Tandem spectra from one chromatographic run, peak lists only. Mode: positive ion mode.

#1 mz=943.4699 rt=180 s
730.3602 : 100; 943.4675 : 65; 731.3615 : 32; 496.2780 : 27; 610.3129 : 27; 397.2115 : 24; 284.1221 : 24; 709.3817 : 15; 230.1151 : 12; 611.3180 : 10; 625.3193 : 9; 838.4265 : 9; 498.2435 : 8; 497.2384 : 8; 732.3661 : 8; 398.2196 : 6; 692.3624 : 6; 528.3204 : 5; 285.1336 : 5; 497.2799 : 5; 447.2431 : 5; 582.3309 : 5; 231.1189 : 5; 733.3673 : 4; 712.3425 : 4; 144.0985 : 4; 437.2054 : 3; 449.1954 : 3

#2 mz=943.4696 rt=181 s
730.3618 : 100; 943.4773 : 56; 731.3567 : 27; 397.2140 : 24; 496.2665 : 14; 610.3223 : 14; 611.3310 : 12; 497.2296 : 11; 230.1185 : 11; 709.3896 : 11; 625.3333 : 10; 522.2204 : 9; 710.4026 : 8; 497.2737 : 7; 925.4512 : 7; 284.1347 : 7; 498.2425 : 7; 670.3527 : 6; 311.1747 : 6; 692.3764 : 6; 201.1216 : 6; 244.1290 : 6; 425.7359 : 6; 732.3674 : 5; 468.2828 : 5; 427.2619 : 5; 214.1263 : 5; 583.3209 : 5

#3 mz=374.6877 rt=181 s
244.1664 : 100; 167.0813 : 54; 185.0926 : 41; 217.1343 : 31; 147.1134 : 22; 233.0956 : 16; 245.1677 : 15; 226.1548 : 14; 245.1320 : 11; 129.1013 : 11; 130.0849 : 7; 104.0524 : 6; 120.0809 : 5; 168.0848 : 5; 140.0689 : 4; 122.0597 : 4; 227.1570 : 4; 128.0704 : 3; 186.0934 : 3; 195.0772 : 3; 139.0854 : 3; 215.0877 : 2; 102.0540 : 2; 150.0551 : 2; 218.1380 : 2

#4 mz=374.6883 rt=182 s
244.1657 : 100; 167.0817 : 77; 185.0918 : 51; 217.1340 : 35; 147.1129 : 26; 233.0953 : 22; 226.1567 : 15; 245.1286 : 15; 130.0861 : 13; 245.1690 : 13; 129.1023 : 12; 104.0532 : 9; 168.0857 : 8; 120.0802 : 6; 102.0551 : 6; 188.0749 : 5; 215.0858 : 5; 148.1159 : 4; 122.0606 : 4; 84.0802 : 4; 209.1306 : 4; 140.0717 : 4; 227.1580 : 3; 218.1351 : 3; 246.1277 : 3; 195.0790 : 3; 139.0874 : 2; 246.1702 : 2

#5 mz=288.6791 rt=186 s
110.0712 : 100; 223.1555 : 56; 178.1344 : 48; 116.0718 : 21; 251.1472 : 18; 170.0621 : 15; 206.1299 : 11; 224.1633 : 9; 234.1291 : 8; 179.1361 : 8; 93.0415 : 7; 198.0594 : 7; 136.0815 : 5; 157.0666 : 5; 191.1313 : 5; 85.0656 : 5; 139.0880 : 5; 166.0462 : 5; 107.0604 : 4; 86.0969 : 4; 208.1189 : 4; 125.0762 : 4; 148.0760 : 4; 137.0756 : 4; 140.1023 : 4; 83.0620 : 4; 99.0908 : 4; 222.1530 : 4

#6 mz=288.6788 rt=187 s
110.0705 : 100; 223.1541 : 51; 178.1353 : 30; 116.0701 : 15; 206.1253 : 9; 95.0587 : 7; 251.1539 : 7; 111.0770 : 6; 132.0116 : 6; 194.1083 : 6; 179.1323 : 5; 166.0609 : 5; 155.0960 : 5; 93.0442 : 4; 213.0957 : 4; 252.1451 : 4; 104.0494 : 4; 84.0805 : 3; 197.0785 : 3; 86.0918 : 3; 185.0797 : 3; 244.1080 : 3; 244.1612 : 3; 86.0022 : 3; 149.1078 : 3; 127.0915 : 3; 237.1135 : 3; 98.0578 : 3

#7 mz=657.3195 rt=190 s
245.1157 : 100; 427.2558 : 67; 657.3222 : 43; 217.1338 : 20; 330.1994 : 16; 428.2626 : 16; 246.1182 : 14; 244.1326 : 11; 211.1428 : 11; 228.1365 : 10; 197.1306 : 10; 230.1157 : 9; 213.1600 : 9; 183.1476 : 9; 268.1624 : 8; 556.2712 : 7; 489.2397 : 7; 102.0535 : 6; 226.1527 : 6; 332.1478 : 5; 595.3096 : 5; 213.0977 : 5; 245.0741 : 5; 229.0613 : 5; 310.2109 : 5; 200.1353 : 5; 198.1312 : 5; 148.0615 : 5

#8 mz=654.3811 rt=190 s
245.1127 : 100; 427.2572 : 51; 244.1278 : 25; 197.1299 : 24; 169.1328 : 24; 310.2126 : 21; 428.2547 : 16; 211.1479 : 13; 200.1441 : 11; 263.1369 : 10; 330.2045 : 10; 229.1520 : 10; 308.1992 : 9; 314.1727 : 8; 183.1493 : 8; 213.1599 : 8; 441.2418 : 8; 228.1342 : 8; 185.1630 : 7; 381.2835 : 6; 409.2787 : 6; 307.1274 : 6; 337.1431 : 5; 230.1138 : 5; 195.1116 : 5; 217.1211 : 5; 198.1287 : 5; 136.0744 : 5

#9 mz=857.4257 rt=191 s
643.3282 : 100; 397.2046 : 41; 284.1225 : 32; 496.2754 : 24; 644.3359 : 24; 857.4279 : 23; 230.1123 : 19; 645.3384 : 13; 369.2136 : 13; 710.3823 : 12; 611.3060 : 8; 231.1137 : 8; 625.3185 : 8; 610.3398 : 7; 468.2810 : 6; 213.1641 : 6; 163.0658 : 6; 398.2165 : 6; 312.1894 : 6; 497.2660 : 5; 498.2368 : 5; 214.1197 : 5; 399.2120 : 5; 215.1425 : 5; 497.2409 : 5; 489.2607 : 5; 642.3415 : 5; 263.1482 : 5

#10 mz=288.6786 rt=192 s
110.0708 : 100; 223.1559 : 51; 178.1335 : 49; 116.0702 : 26; 251.1496 : 21; 224.1578 : 11; 206.1291 : 8; 179.1355 : 7; 111.0747 : 6; 95.0612 : 4; 86.0960 : 4; 138.0671 : 3; 83.0595 : 3; 234.1239 : 3; 93.0447 : 3; 181.1102 : 2; 252.1526 : 2; 155.0951 : 2

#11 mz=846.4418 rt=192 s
230.1126 : 100; 533.2960 : 33; 563.3055 : 27; 534.3065 : 17; 464.2421 : 16; 599.3261 : 15; 329.1833 : 14; 434.2217 : 12; 564.3077 : 11; 387.1782 : 11; 231.1179 : 11; 351.1593 : 8; 500.2606 : 8; 482.2464 : 7; 600.3290 : 7; 370.1681 : 6; 369.1599 : 6; 333.1469 : 6; 581.3097 : 6; 774.3999 : 6; 446.2207 : 6; 528.2852 : 5; 527.2700 : 5; 846.4434 : 5; 518.2820 : 5; 617.3416 : 4; 794.4307 : 4; 843.4597 : 4

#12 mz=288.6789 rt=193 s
110.0712 : 100; 223.1552 : 67; 178.1343 : 54; 116.0709 : 27; 251.1492 : 24; 224.1590 : 12; 206.1296 : 9; 179.1367 : 7; 111.0745 : 5; 138.0658 : 5; 95.0596 : 4; 93.0454 : 4; 252.1537 : 3; 181.1080 : 3; 86.0949 : 3

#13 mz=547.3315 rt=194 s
133.0862 : 100; 177.1113 : 56; 89.0579 : 38; 229.1553 : 24; 221.1400 : 13; 131.0702 : 13; 134.0895 : 12; 129.1013 : 10; 290.1559 : 10; 230.1583 : 9; 233.1268 : 9; 239.1485 : 8; 229.1045 : 7; 87.0407 : 7; 247.1036 : 7; 148.0624 : 7; 226.1119 : 6; 175.1017 : 6; 109.0844 : 6; 262.1269 : 6; 121.0790 : 5; 230.1122 : 5; 146.0671 : 5; 227.0262 : 5; 244.1685 : 5; 201.1235 : 5; 111.0777 : 5; 159.0990 : 5

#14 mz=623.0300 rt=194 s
623.0323 : 100; 540.0062 : 67; 558.0145 : 24; 477.9889 : 23; 475.9938 : 14; 393.9690 : 12; 413.9779 : 11; 455.9890 : 11; 541.0086 : 10; 415.9749 : 8; 331.9531 : 7; 351.9591 : 5; 457.9855 : 4; 395.9697 : 4; 559.0109 : 4; 373.9608 : 3

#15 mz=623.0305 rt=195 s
623.0313 : 100; 540.0060 : 82; 477.9912 : 31; 558.0160 : 22; 393.9690 : 16; 475.9937 : 15; 455.9866 : 12; 415.9774 : 11; 541.0077 : 10; 413.9742 : 10; 331.9564 : 7; 351.9620 : 6; 457.9819 : 6; 291.9389 : 5; 289.9417 : 5; 478.9834 : 4

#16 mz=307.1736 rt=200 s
146.0271 : 100; 100.0193 : 29; 102.0142 : 14; 89.0617 : 13; 127.1255 : 12; 148.0208 : 12; 133.0880 : 9; 105.0003 : 8; 130.0630 : 7; 152.0888 : 7; 235.0845 : 6; 222.1155 : 6; 228.1175 : 6; 86.9896 : 6; 275.0906 : 6; 181.0910 : 6; 193.0919 : 6; 251.1462 : 6; 172.0082 : 5; 194.0844 : 5; 264.0894 : 5; 151.0895 : 5; 240.9076 : 5

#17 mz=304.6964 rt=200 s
146.0267 : 100; 100.0202 : 23; 147.0308 : 13; 155.1153 : 9; 137.0876 : 6; 136.0834 : 5; 86.0941 : 5; 117.0968 : 5; 133.0836 : 4; 174.0287 : 4; 259.1172 : 4; 129.0510 : 4; 218.0728 : 4; 266.0993 : 4; 132.1069 : 3; 250.1770 : 3; 117.0711 : 3; 97.0377 : 3

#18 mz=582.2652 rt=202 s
230.1149 : 100; 186.1241 : 16; 197.1299 : 14; 229.1539 : 14; 272.1599 : 13; 200.1355 : 10; 217.0836 : 9; 215.1351 : 9; 288.1201 : 9; 169.1382 : 8; 213.0873 : 8; 284.1227 : 8; 373.1807 : 8; 245.1135 : 8; 367.2325 : 8; 244.1325 : 8; 311.2173 : 8; 116.0693 : 7; 235.1039 : 7; 237.1228 : 7; 310.2172 : 7; 231.1120 : 6; 385.2447 : 6; 202.1224 : 6; 155.0802 : 6; 217.1287 : 6; 457.2207 : 6; 341.1801 : 6

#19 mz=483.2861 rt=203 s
215.1385 : 100; 216.1434 : 15; 211.1432 : 15; 183.1493 : 10; 308.1959 : 9; 391.2357 : 8; 169.1337 : 8; 409.2398 : 7; 212.1477 : 6; 229.1543 : 6; 309.1992 : 6; 171.1120 : 4; 316.1891 : 4; 337.2271 : 4; 421.2789 : 4; 195.1129 : 4; 230.1139 : 3; 312.2043 : 3; 392.2340 : 3; 227.1021 : 3; 244.1257 : 3; 212.1024 : 3; 245.1057 : 3; 126.0938 : 3; 208.1051 : 2; 272.1582 : 2; 181.0941 : 2; 270.1131 : 2

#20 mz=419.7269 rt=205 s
230.1154 : 100; 337.2269 : 39; 217.1338 : 32; 183.1495 : 31; 155.0822 : 30; 245.1307 : 27; 213.0875 : 24; 365.2167 : 22; 252.1366 : 20; 399.2018 : 14; 338.2240 : 9; 184.1524 : 9; 342.1790 : 8; 240.1702 : 7; 302.1480 : 6; 133.0611 : 6; 231.1215 : 6; 366.2323 : 5; 367.2256 : 5; 188.1507 : 4; 268.1603 : 4; 115.0869 : 4; 212.1053 : 4; 246.1341 : 4; 211.1444 : 3; 116.0672 : 3; 195.1128 : 3; 197.1278 : 3

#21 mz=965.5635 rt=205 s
965.5640 : 100; 751.4269 : 18; 230.1124 : 14; 428.2107 : 12; 752.4327 : 10; 852.4821 : 10; 233.1494 : 8; 913.3969 : 8; 962.9205 : 8; 730.3479 : 8; 323.1661 : 7; 962.4359 : 7; 650.3743 : 7; 312.1729 : 7; 376.2219 : 6; 527.2794 : 6; 210.1253 : 6; 211.1455 : 6; 355.1629 : 6; 643.3386 : 6; 120.0663 : 6; 331.1642 : 5; 752.3352 : 5; 229.1524 : 5; 203.1021 : 5; 398.1652 : 5; 753.4247 : 5; 213.1081 : 5

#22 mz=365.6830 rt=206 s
167.0822 : 100; 244.1655 : 79; 217.1327 : 30; 147.1131 : 29; 129.1025 : 13; 130.0859 : 13; 245.1696 : 13; 245.1283 : 11; 120.0806 : 10; 168.0841 : 9; 226.1561 : 6; 215.0901 : 6; 122.0613 : 6; 104.0530 : 6; 139.0854 : 5; 218.1367 : 4; 195.0749 : 4; 84.0802 : 3; 227.1540 : 3; 289.1295 : 3; 148.1177 : 3; 246.1367 : 2; 101.1069 : 2; 94.0650 : 2; 151.0842 : 2

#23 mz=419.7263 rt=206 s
230.1134 : 100; 337.2246 : 47; 155.0804 : 38; 183.1500 : 36; 252.1353 : 30; 213.0864 : 23; 245.1299 : 22; 217.1315 : 20; 365.2178 : 20; 399.2016 : 17; 240.1693 : 15; 231.1150 : 14; 218.1369 : 10; 211.1445 : 9; 120.0806 : 8; 338.2263 : 8; 156.0830 : 7; 246.1362 : 6; 133.0611 : 6; 366.2217 : 5; 184.1532 : 5; 302.1501 : 5; 250.1592 : 5; 371.2160 : 4; 155.0599 : 4; 314.1857 : 4; 313.1958 : 3; 212.1001 : 3

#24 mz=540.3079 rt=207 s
215.1392 : 100; 200.1397 : 58; 228.1350 : 15; 216.1415 : 14; 308.1974 : 9; 409.2451 : 8; 155.1189 : 8; 316.1873 : 8; 183.1135 : 8; 201.1420 : 7; 537.3057 : 6; 141.1023 : 3; 325.1846 : 3; 195.1131 : 3; 391.2380 : 3; 86.0967 : 3; 211.1449 : 3; 519.2953 : 2; 538.3108 : 2; 126.0901 : 2; 230.1131 : 2; 312.1936 : 2; 183.1462 : 2

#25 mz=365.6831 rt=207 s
244.1665 : 100; 167.0807 : 80; 217.1352 : 39; 229.1519 : 32; 147.1123 : 25; 130.0831 : 15; 226.1545 : 15; 238.1297 : 12; 129.1047 : 10; 245.1220 : 9; 151.0880 : 9; 122.0608 : 9; 116.0749 : 8; 245.1673 : 8; 104.0531 : 7; 193.1146 : 7; 139.0863 : 6; 289.1284 : 6; 335.1849 : 6; 209.1342 : 6; 221.1032 : 6; 84.0813 : 5; 160.0456 : 5; 239.1341 : 4; 168.0819 : 4; 215.0825 : 4; 218.1358 : 4; 137.0673 : 4

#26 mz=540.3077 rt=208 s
215.1396 : 100; 200.1397 : 62; 228.1349 : 12; 216.1425 : 12; 316.1877 : 10; 308.1980 : 9; 537.3017 : 8; 201.1415 : 7; 409.2432 : 6; 183.1121 : 6; 155.1170 : 5; 141.1022 : 5; 86.0956 : 4; 391.2357 : 4; 325.1852 : 3; 538.3055 : 3; 230.1112 : 3; 199.1073 : 3; 426.2691 : 3; 519.2939 : 3; 211.1421 : 2; 229.1362 : 2; 195.1104 : 2; 309.2015 : 2

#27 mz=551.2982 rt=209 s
326.2077 : 100; 200.1404 : 54; 215.1384 : 23; 228.1349 : 21; 229.1548 : 18; 437.7361 : 9; 327.2185 : 8; 155.1187 : 6; 183.1152 : 5; 201.1271 : 4; 186.1266 : 4; 325.1819 : 4; 216.1472 : 4; 183.1482 : 4; 148.0617 : 3; 250.1118 : 3; 181.0903 : 3; 195.1134 : 3; 229.1163 : 3; 537.3057 : 3; 203.1105 : 2; 211.1383 : 2; 185.0928 : 2; 397.2127 : 2; 438.2449 : 2; 344.1811 : 2; 155.0814 : 2; 230.1560 : 2

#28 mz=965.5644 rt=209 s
965.5666 : 100; 751.4288 : 27; 244.1239 : 19; 752.4376 : 14; 211.1438 : 12; 229.1518 : 10; 326.2213 : 10; 428.2168 : 10; 852.4734 : 10; 263.1404 : 9; 196.1234 : 9; 230.1155 : 9; 523.3093 : 8; 195.1174 : 7; 213.1196 : 7; 384.1409 : 7; 589.3401 : 7; 265.1547 : 7; 550.2946 : 7; 325.1917 : 7; 673.3426 : 7; 250.1343 : 7; 623.2004 : 6; 962.4930 : 6; 187.1091 : 6; 620.3478 : 6; 949.5678 : 6; 505.2955 : 6

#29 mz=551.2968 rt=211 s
326.2066 : 100; 200.1400 : 25; 215.1368 : 19; 247.1127 : 18; 229.1540 : 15; 228.1344 : 11; 327.2104 : 7; 213.1247 : 6; 230.1177 : 5; 244.1288 : 5; 155.0795 : 5; 195.1129 : 5; 211.1436 : 4; 222.1236 : 4; 316.1915 : 4; 325.1859 : 4; 249.1111 : 4; 437.7344 : 4; 183.1167 : 3; 155.1151 : 3; 167.1213 : 3; 248.1122 : 3; 217.0848 : 2; 308.2021 : 2; 395.1852 : 2; 203.1034 : 2; 438.2351 : 2; 537.3155 : 2

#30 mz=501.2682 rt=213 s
215.1392 : 100; 230.1146 : 73; 292.1310 : 32; 272.1606 : 28; 155.0827 : 27; 197.1295 : 19; 169.1340 : 19; 136.0756 : 19; 421.1718 : 19; 181.0961 : 15; 310.2124 : 11; 229.1542 : 11; 127.0859 : 10; 226.1167 : 10; 213.0861 : 9; 243.1331 : 9; 216.1433 : 8; 273.1653 : 8; 254.1568 : 8; 325.1851 : 7; 468.2458 : 7; 116.0686 : 6; 367.2262 : 6; 438.2621 : 6; 276.1046 : 5; 86.0946 : 5; 275.1064 : 5; 84.0432 : 5

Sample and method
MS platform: maXis
Setting: bioreactor
Time: 12 h
Treatment: Tyrosocholic acid
Dataset: Bile Acid Bioreactor Samples
